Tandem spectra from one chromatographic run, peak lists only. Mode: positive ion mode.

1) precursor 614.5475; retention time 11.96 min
614.547,1.000
612.500,0.023
611.492,0.029
561.203,0.023
333.293,0.084
332.351,0.019
332.290,0.864
332.247,0.055
332.190,0.021
329.231,0.023
327.223,0.032
313.306,0.020
312.332,0.035
311.316,0.117
310.310,0.553
283.283,0.020
282.279,0.027
256.251,0.019
185.177,0.021
167.996,0.023
133.984,0.020
115.965,0.025

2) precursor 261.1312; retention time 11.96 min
261.132,1.000
248.898,0.064
220.173,0.065
219.174,0.034
201.131,0.063
192.876,0.079
140.043,0.038
135.098,0.074
131.999,0.066

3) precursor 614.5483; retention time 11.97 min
614.547,1.000
612.371,0.019
611.538,0.021
385.245,0.021
334.303,0.029
333.372,0.030
333.296,0.310
332.291,0.804
331.255,0.023
312.200,0.029
311.313,0.220
310.309,0.433
310.270,0.025
309.675,0.019
288.227,0.021
282.277,0.051
267.007,0.024
227.206,0.027
226.249,0.022
147.080,0.022
111.118,0.031
106.067,0.029

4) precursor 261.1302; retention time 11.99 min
261.133,1.000
243.153,0.123
237.872,0.032
230.868,0.136
227.789,0.059
212.887,0.036
192.870,0.129
167.097,0.083

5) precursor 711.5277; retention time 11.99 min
709.631,0.323
709.560,0.321
708.567,0.519
708.448,0.341
474.391,0.432
474.313,0.305
472.385,0.377
447.359,0.192
446.369,0.428
434.303,0.448
433.330,1.000
433.248,0.410
394.288,0.205
367.412,0.461
269.201,0.241
237.163,0.227
236.173,0.352
236.148,0.294
217.114,0.285
191.164,0.245
164.020,0.200
110.077,0.203

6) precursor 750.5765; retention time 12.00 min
748.613,0.370
747.606,0.074
735.583,0.194
734.591,0.140
734.518,0.063
707.507,0.137
706.500,0.455
705.497,1.000
580.359,0.227
579.357,0.585
489.245,0.065
486.376,0.087
454.222,0.164
453.218,0.408
377.313,0.072
327.071,0.124
251.044,0.067
236.150,0.099
186.130,0.064
184.124,0.090
162.107,0.074
158.120,0.066

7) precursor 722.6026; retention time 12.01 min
707.505,0.300
706.504,0.864
705.492,1.000
681.618,0.238
580.370,0.382
579.353,0.711
499.312,0.232
498.372,0.283
463.363,0.255
461.361,0.479
460.360,0.570
453.215,0.320
453.191,0.309
387.376,0.249
251.050,0.227
236.156,0.343
201.134,0.331
188.147,0.232
147.113,0.238
141.053,0.241
120.957,0.312
109.073,0.348

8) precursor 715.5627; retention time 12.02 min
713.522,0.137
712.619,0.197
712.564,0.159
712.501,0.128
711.523,0.272
701.581,0.119
698.584,0.120
580.390,0.164
577.523,0.151
532.750,0.126
461.195,0.445
434.387,0.139
434.304,0.286
433.302,1.000
433.243,0.347
377.339,0.126
310.314,0.122
265.173,0.148
263.233,0.133
198.048,0.166
142.948,0.159
124.935,0.126

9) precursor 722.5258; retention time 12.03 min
719.577,0.181
719.463,0.367
706.492,0.687
705.516,1.000
705.406,0.304
622.511,0.231
603.541,0.193
600.488,0.304
599.495,0.265
588.535,0.206
580.395,0.240
579.361,0.521
460.403,0.197
460.359,0.410
460.258,0.190
453.213,0.839
401.231,0.190
327.087,0.338
236.145,0.299
200.074,0.179
144.100,0.186
117.067,0.234

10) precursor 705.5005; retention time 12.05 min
705.505,0.708
703.524,0.152
660.518,0.119
580.370,0.331
579.389,0.466
579.353,0.792
474.380,0.221
456.370,0.192
454.236,0.248
453.219,0.887
453.169,0.133
446.342,0.138
411.392,0.119
328.092,0.214
327.085,1.000
304.152,0.125
296.200,0.134
246.858,0.205
236.151,0.220
201.070,0.107
141.108,0.125
134.980,0.108

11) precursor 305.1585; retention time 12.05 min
305.155,1.000
303.147,0.221
280.139,0.069
266.137,0.086
239.130,0.083
221.211,0.106
203.886,0.062
126.136,0.127

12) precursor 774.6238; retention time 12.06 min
774.630,1.000
772.621,0.186
770.459,0.063
732.143,0.066
730.485,0.222
729.508,0.069
686.505,0.070
587.504,0.059
571.470,0.068
504.323,0.098
502.347,0.061
476.413,0.071
363.182,0.064
335.278,0.083
281.093,0.074
281.052,0.065
239.241,0.066
215.065,0.114
195.000,0.061
173.129,0.065
146.985,0.096
132.988,0.085

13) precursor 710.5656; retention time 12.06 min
708.570,1.000
707.494,0.304
628.843,0.184
581.390,0.186
499.386,0.222
498.392,0.290
475.393,0.367
474.374,0.866
473.374,0.232
472.366,0.547
454.354,0.238
447.361,0.290
446.351,0.638
433.308,0.290
378.318,0.217
377.310,0.203
329.094,0.275
327.198,0.184
236.148,0.648
201.106,0.199
157.106,0.184
97.064,0.191

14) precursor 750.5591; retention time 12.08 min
748.612,0.242
747.574,0.053
734.592,0.122
708.489,0.036
707.515,0.121
706.502,0.452
705.587,0.073
705.502,1.000
667.495,0.043
580.361,0.151
579.359,0.460
486.378,0.082
454.227,0.043
453.251,0.055
453.215,0.182
377.319,0.054
377.188,0.046
327.091,0.086
200.036,0.035
185.135,0.036
184.076,0.053
176.152,0.040

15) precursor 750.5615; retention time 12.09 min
748.612,0.141
748.449,0.040
747.763,0.043
747.582,0.041
734.596,0.107
707.510,0.059
706.501,0.545
705.494,1.000
611.505,0.046
580.394,0.048
580.354,0.118
579.364,0.347
496.362,0.062
486.371,0.051
454.222,0.089
453.217,0.124
392.378,0.041
357.781,0.042
327.080,0.126
184.073,0.063
144.103,0.070
123.112,0.041

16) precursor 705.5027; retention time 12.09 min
705.497,1.000
703.472,0.093
703.443,0.070
643.326,0.065
580.366,0.336
580.319,0.161
580.115,0.066
579.362,0.820
565.343,0.075
562.491,0.082
561.494,0.129
498.392,0.066
480.353,0.066
469.966,0.061
454.224,0.147
453.223,0.699
452.959,0.070
372.385,0.085
328.085,0.075
327.077,0.628
327.022,0.083
251.049,0.186

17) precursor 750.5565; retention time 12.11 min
748.614,0.236
748.514,0.063
747.597,0.099
747.509,0.067
735.588,0.093
734.598,0.123
707.501,0.112
706.500,0.419
706.397,0.096
705.497,1.000
705.410,0.090
691.506,0.074
581.365,0.098
580.363,0.327
579.359,0.601
499.402,0.089
486.376,0.082
454.230,0.147
453.218,0.319
327.078,0.191
176.011,0.063
119.087,0.062

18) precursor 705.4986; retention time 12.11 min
705.498,1.000
703.435,0.042
580.357,0.206
579.362,0.606
561.482,0.071
474.382,0.060
472.355,0.049
470.357,0.070
454.227,0.252
453.219,0.654
447.361,0.063
446.336,0.070
370.178,0.044
328.090,0.116
327.180,0.041
327.077,0.271
327.031,0.046
300.266,0.056
236.151,0.065
169.001,0.042
148.103,0.044
118.076,0.043

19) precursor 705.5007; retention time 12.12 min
705.495,0.632
648.458,0.101
581.359,0.113
580.353,0.406
579.372,0.979
567.464,0.090
562.549,0.107
562.489,0.097
562.439,0.100
474.376,0.208
472.453,0.111
454.220,0.267
453.218,1.000
446.354,0.134
349.282,0.100
328.088,0.096
328.040,0.102
327.084,0.708
252.067,0.099
215.055,0.105
144.106,0.118
123.119,0.095

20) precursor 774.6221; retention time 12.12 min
774.622,1.000
772.587,0.085
772.502,0.073
771.640,0.075
733.595,0.062
730.438,0.084
729.511,0.055
717.434,0.081
687.526,0.094
678.492,0.065
611.497,0.054
593.471,0.056
498.380,0.060
494.389,0.077
491.413,0.052
408.282,0.057
392.226,0.066
261.137,0.079
197.138,0.054
195.013,0.104
161.102,0.053
105.074,0.092

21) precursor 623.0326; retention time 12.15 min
623.040,0.744
559.042,0.083
558.053,0.196
558.013,0.359
540.005,1.000
478.992,0.127
477.995,0.263
476.008,0.160
456.004,0.081
415.986,0.148
413.984,0.211
395.955,0.060
393.964,0.182
373.964,0.081
351.954,0.124
333.944,0.083
331.955,0.113
291.941,0.065
290.932,0.061
270.983,0.060
208.968,0.060
189.172,0.056

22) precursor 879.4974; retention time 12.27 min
879.494,0.743
876.022,0.058
807.581,0.070
602.533,0.065
577.531,0.127
576.502,0.101
575.504,0.125
440.247,0.101
420.178,0.064
355.224,0.062
355.183,0.066
305.992,0.101
304.997,0.132
287.992,0.067
286.988,1.000
283.026,0.241
278.939,0.068
265.012,0.074
263.776,0.057
146.991,0.061
140.070,0.064
123.064,0.077

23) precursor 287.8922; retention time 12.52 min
248.895,0.205
244.915,0.120
238.891,0.112
226.893,1.000
225.897,0.113
210.923,0.117
208.890,0.419
202.871,0.405
201.868,0.174
200.868,0.570
197.888,0.140
196.887,0.117
190.872,0.574
188.874,0.226
180.887,0.124
178.873,0.124
174.905,0.151
172.864,0.872
171.864,0.276
156.870,0.312
143.861,0.120
125.889,0.116

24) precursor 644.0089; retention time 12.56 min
644.011,1.000
627.564,0.061
622.030,0.111
532.397,0.067
528.154,0.059
517.714,0.059
487.064,0.056
464.253,0.074
417.716,0.074
413.098,0.071
380.071,0.082
334.808,0.071
332.809,0.055
326.028,0.088
318.786,0.067
285.101,0.067
250.954,0.076
232.932,0.091
230.931,0.060
230.893,0.118
220.863,0.062
201.974,0.056

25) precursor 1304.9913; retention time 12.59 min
713.999,0.093
713.945,0.229
713.866,0.159
712.966,0.099
712.128,0.087
712.052,0.099
711.960,0.222
711.938,0.177
705.021,0.095
704.023,0.158
703.968,0.209
703.922,0.346
703.044,0.140
702.038,0.396
702.006,0.389
701.934,1.000
701.868,0.284
685.949,0.107
683.956,0.169
622.407,0.072
364.783,0.071
323.910,0.077

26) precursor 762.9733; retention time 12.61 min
740.961,0.196
739.951,0.266
722.982,0.136
722.018,0.251
721.936,0.383
705.976,0.152
695.969,0.757
693.973,0.200
678.035,0.249
677.954,1.000
615.946,0.132
603.066,0.150
603.001,0.244
602.052,0.211
602.013,0.335
575.483,0.185
540.002,0.499
520.001,0.135
477.986,0.144
457.939,0.130
246.888,0.132
246.861,0.170

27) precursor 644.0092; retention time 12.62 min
644.002,1.000
627.111,0.125
546.814,0.101
540.006,0.087
528.178,0.097
520.012,0.093
518.002,0.141
501.667,0.181
493.110,0.114
485.232,0.160
446.130,0.096
386.186,0.118
384.853,0.090
341.038,0.087
305.892,0.091
274.805,0.104
266.908,0.096
233.137,0.117
232.921,0.122
231.892,0.100
230.885,0.094
214.923,0.246

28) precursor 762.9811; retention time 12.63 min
740.953,0.303
739.982,0.623
722.964,0.212
722.934,0.240
721.957,1.000
696.987,0.157
695.994,0.624
695.951,0.551
678.953,0.334
678.068,0.261
677.976,0.775
653.949,0.159
649.915,0.177
635.964,0.157
602.012,0.550
576.517,0.190
540.013,0.214
520.000,0.210
477.991,0.214
333.376,0.210
230.888,0.177
228.924,0.162

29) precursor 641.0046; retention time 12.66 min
622.051,0.264
602.049,1.000
601.983,0.476
584.363,0.298
581.798,0.407
576.752,0.253
568.159,0.309
562.008,0.257
535.573,0.275
506.060,0.313
496.553,0.260
483.669,0.415
474.401,0.434
465.069,0.441
452.229,0.306
448.738,0.249
419.992,0.253
392.906,0.287
360.837,0.272
274.940,0.336
249.239,0.347
98.981,0.351

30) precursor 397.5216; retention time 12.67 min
352.972,0.070
349.016,0.087
338.986,0.074
338.146,0.087
337.982,0.092
336.995,0.115
328.990,0.105
328.813,0.083
326.988,0.073
316.987,0.079
298.998,0.087
297.975,0.155
296.990,0.079
295.975,0.155
295.207,0.073
286.982,0.075
277.971,0.221
151.982,0.115
133.972,0.234
131.974,0.136
117.972,0.074
115.963,1.000

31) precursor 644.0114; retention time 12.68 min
644.011,1.000
642.011,0.094
639.971,0.174
622.042,0.093
603.032,0.188
602.018,0.221
540.014,0.101
518.022,0.134
455.985,0.154
453.305,0.126
451.712,0.087
428.793,0.097
423.733,0.091
416.281,0.115
413.976,0.109
387.228,0.089
377.830,0.119
374.985,0.084
300.919,0.118
276.880,0.112
230.889,0.134
186.122,0.125

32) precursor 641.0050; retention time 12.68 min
622.018,0.275
603.032,0.234
602.018,1.000
601.893,0.454
592.826,0.293
592.688,0.385
584.823,0.271
580.906,0.275
579.302,0.344
567.136,0.303
557.924,0.330
538.675,0.303
531.671,0.303
528.800,0.261
495.857,0.367
463.670,0.344
460.308,0.523
448.246,0.266
369.884,0.367
319.931,0.243
260.893,0.344
187.023,0.289

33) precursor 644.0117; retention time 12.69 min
644.005,1.000
639.963,0.141
622.031,0.107
619.961,0.104
602.023,0.132
581.982,0.083
550.300,0.125
517.993,0.078
496.700,0.083
496.310,0.100
459.969,0.069
443.787,0.078
432.665,0.115
403.700,0.106
383.705,0.099
380.296,0.092
331.957,0.087
321.799,0.086
306.830,0.073
212.938,0.102
200.870,0.092
163.003,0.080

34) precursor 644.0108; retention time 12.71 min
644.013,1.000
641.005,0.104
637.973,0.060
602.015,0.230
600.110,0.081
584.007,0.062
542.008,0.055
539.990,0.069
534.647,0.063
506.600,0.068
488.673,0.065
480.861,0.107
452.726,0.065
439.992,0.081
425.681,0.061
394.863,0.062
373.953,0.062
351.974,0.070
339.168,0.092
260.895,0.071
232.927,0.073
151.931,0.065

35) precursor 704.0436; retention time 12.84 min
691.924,0.096
672.216,0.104
645.983,0.082
645.133,0.130
645.018,0.293
644.012,1.000
639.974,0.108
622.032,0.157
602.019,0.114
586.961,0.099
581.960,0.105
547.660,0.094
542.160,0.087
528.198,0.098
522.956,0.116
507.841,0.139
410.783,0.098
404.792,0.184
322.892,0.091
292.917,0.088
274.961,0.085
230.891,0.110

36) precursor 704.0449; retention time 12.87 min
680.952,0.080
679.975,0.071
663.541,0.089
645.002,0.133
644.009,1.000
643.899,0.109
624.018,0.096
622.022,0.106
603.018,0.067
601.944,0.081
565.586,0.071
502.734,0.085
436.787,0.071
419.912,0.119
416.305,0.153
413.021,0.072
404.830,0.071
396.832,0.100
394.788,0.081
368.943,0.084
330.065,0.101
224.069,0.072

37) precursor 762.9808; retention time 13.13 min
739.960,0.534
722.956,0.106
722.023,0.106
721.951,0.419
705.975,0.321
695.959,0.511
678.957,0.235
678.024,0.105
677.959,1.000
676.990,0.160
675.972,0.129
673.954,0.150
631.971,0.102
623.067,0.105
622.036,0.295
609.924,0.163
602.016,0.447
592.940,0.126
520.013,0.106
477.990,0.134
461.952,0.152
456.000,0.177

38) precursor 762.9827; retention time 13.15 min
740.960,0.296
739.961,0.250
721.958,1.000
717.986,0.144
713.953,0.146
703.970,0.148
696.964,0.140
695.990,0.329
678.978,0.224
677.963,0.969
677.911,0.160
675.952,0.150
602.028,0.458
582.009,0.142
538.008,0.158
477.980,0.267
463.957,0.156
438.201,0.197
382.962,0.142
352.924,0.154
351.953,0.146
226.055,0.216

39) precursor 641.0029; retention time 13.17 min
637.975,0.110
622.050,0.145
617.991,0.167
607.120,0.115
603.017,0.177
602.022,1.000
583.012,0.158
582.072,0.225
562.012,0.223
559.012,0.117
542.022,0.128
529.082,0.115
528.451,0.161
520.035,0.223
519.000,0.096
518.058,0.296
490.434,0.232
459.213,0.101
456.007,0.307
422.090,0.106
267.007,0.213
226.015,0.131

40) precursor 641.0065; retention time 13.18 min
638.000,0.130
604.029,0.122
603.034,0.110
602.025,1.000
601.970,0.153
601.924,0.141
581.952,0.130
579.846,0.085
572.844,0.108
541.707,0.089
540.091,0.097
540.030,0.133
538.014,0.075
517.918,0.137
509.986,0.095
455.268,0.101
447.224,0.073
436.003,0.116
416.746,0.110
363.114,0.103
331.935,0.139
318.997,0.197

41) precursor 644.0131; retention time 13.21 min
644.019,1.000
622.003,0.187
621.932,0.238
619.952,0.228
602.955,0.194
602.092,0.362
602.048,0.190
602.007,0.628
601.965,0.197
563.013,0.175
562.006,0.238
541.878,0.235
521.962,0.171
517.989,0.206
497.975,0.165
455.979,0.181
379.834,0.159
379.106,0.203
377.762,0.257
374.737,0.225
309.135,0.197
254.874,0.168

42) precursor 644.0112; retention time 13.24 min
644.013,1.000
641.502,0.050
641.024,0.111
639.983,0.063
637.986,0.064
623.975,0.072
622.027,0.046
603.018,0.037
602.019,0.288
578.948,0.048
519.988,0.066
488.778,0.066
479.983,0.061
456.998,0.050
441.811,0.045
436.039,0.070
413.974,0.086
413.911,0.080
140.066,0.059

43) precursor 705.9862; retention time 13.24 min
705.987,0.514
695.994,0.213
686.189,0.115
685.981,0.165
677.962,0.113
645.983,0.186
644.981,0.094
644.004,1.000
622.085,0.218
622.011,0.245
603.006,0.152
602.023,0.339
601.973,0.133
595.984,0.138
585.859,0.133
582.020,0.105
562.987,0.098
529.963,0.103
433.135,0.094
350.991,0.117
303.170,0.135
187.994,0.122

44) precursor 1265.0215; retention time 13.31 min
1067.070,0.098
1010.651,0.055
908.860,0.069
883.556,0.127
714.902,0.055
705.991,0.081
659.927,0.091
650.532,0.064
645.047,0.083
644.973,0.115
644.015,1.000
643.891,0.079
629.690,0.102
622.063,0.052
608.574,0.064
607.616,0.084
600.746,0.069
518.015,0.139
497.884,0.105
451.110,0.046
450.917,0.050
337.101,0.081

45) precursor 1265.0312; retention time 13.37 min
1209.849,0.050
1072.780,0.044
1039.529,0.029
646.011,0.048
645.013,0.154
644.014,1.000
643.937,0.126
631.826,0.069
630.646,0.029
622.086,0.059
622.025,0.129
610.633,0.054
602.688,0.072
582.980,0.036
556.742,0.067
539.847,0.039
533.092,0.085
414.726,0.073
244.928,0.082
205.103,0.069

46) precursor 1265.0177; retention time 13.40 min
1250.866,0.060
1144.714,0.079
998.226,0.049
935.942,0.079
910.793,0.074
748.702,0.048
726.950,0.118
723.781,0.153
716.512,0.134
645.025,0.206
644.012,1.000
643.920,0.081
622.016,0.174
588.683,0.063
572.634,0.065
564.724,0.171
555.822,0.062
519.895,0.072
267.111,0.150
215.104,0.143

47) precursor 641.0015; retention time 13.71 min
637.982,0.054
631.018,0.147
619.991,0.072
603.015,0.122
602.944,0.093
602.026,1.000
600.127,0.066
582.012,0.059
577.965,0.122
562.029,0.098
557.893,0.099
552.317,0.079
548.891,0.105
537.850,0.082
518.007,0.084
455.000,0.078
409.380,0.060
390.775,0.082
339.078,0.070
326.911,0.114

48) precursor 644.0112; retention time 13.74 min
644.016,1.000
641.005,0.092
639.973,0.112
603.019,0.155
602.025,0.465
582.021,0.228
540.011,0.099
538.018,0.061
517.994,0.091
509.163,0.073
455.990,0.131
446.776,0.062
429.754,0.109
393.958,0.070
373.989,0.150
369.826,0.093
346.160,0.114
320.756,0.074
285.206,0.119
247.926,0.064
199.030,0.127
187.948,0.065

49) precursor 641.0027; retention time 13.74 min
622.041,0.149
608.068,0.158
604.016,0.112
603.019,0.175
602.027,1.000
583.003,0.348
572.024,0.250
562.001,0.207
538.997,0.193
538.024,0.193
520.004,0.080
519.019,0.141
518.008,0.184
459.899,0.181
340.857,0.239
284.972,0.204
162.914,0.098

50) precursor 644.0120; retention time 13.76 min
644.010,1.000
639.974,0.180
623.972,0.068
617.964,0.072
604.039,0.070
601.986,0.087
582.026,0.135
579.940,0.065
562.009,0.118
541.990,0.084
492.742,0.092
448.772,0.092
427.988,0.086
417.074,0.063
360.867,0.089
333.307,0.072
332.828,0.076
331.946,0.073
331.751,0.064
291.028,0.107
249.958,0.081
147.995,0.077

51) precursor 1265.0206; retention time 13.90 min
1199.745,0.064
936.745,0.131
921.238,0.136
864.596,0.098
863.806,0.074
814.455,0.140
804.708,0.056
655.657,0.167
646.084,0.061
645.018,0.354
644.015,1.000
643.948,0.086
629.737,0.059
623.030,0.049
622.058,0.074
585.768,0.145
575.835,0.104
544.657,0.081
445.889,0.067
444.870,0.047
432.832,0.099
423.122,0.079

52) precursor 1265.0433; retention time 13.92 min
999.132,0.078
902.523,0.114
899.374,0.071
891.388,0.107
808.548,0.120
787.476,0.124
781.542,0.110
664.292,0.093
649.347,0.112
646.024,0.095
645.011,0.217
644.927,0.097
644.071,0.169
644.013,1.000
616.633,0.056
607.699,0.076
590.914,0.153
532.653,0.132
530.731,0.098
413.286,0.127
331.883,0.056
226.945,0.125

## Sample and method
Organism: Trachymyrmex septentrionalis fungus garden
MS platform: maXis
Material: fungus garden
Extract: DCM:MeOH 2:1
Method: C18 UHPLC, maXis Q-TOF ESI
Study: 20180213 NSF FGA metadata MassIVE
Accession: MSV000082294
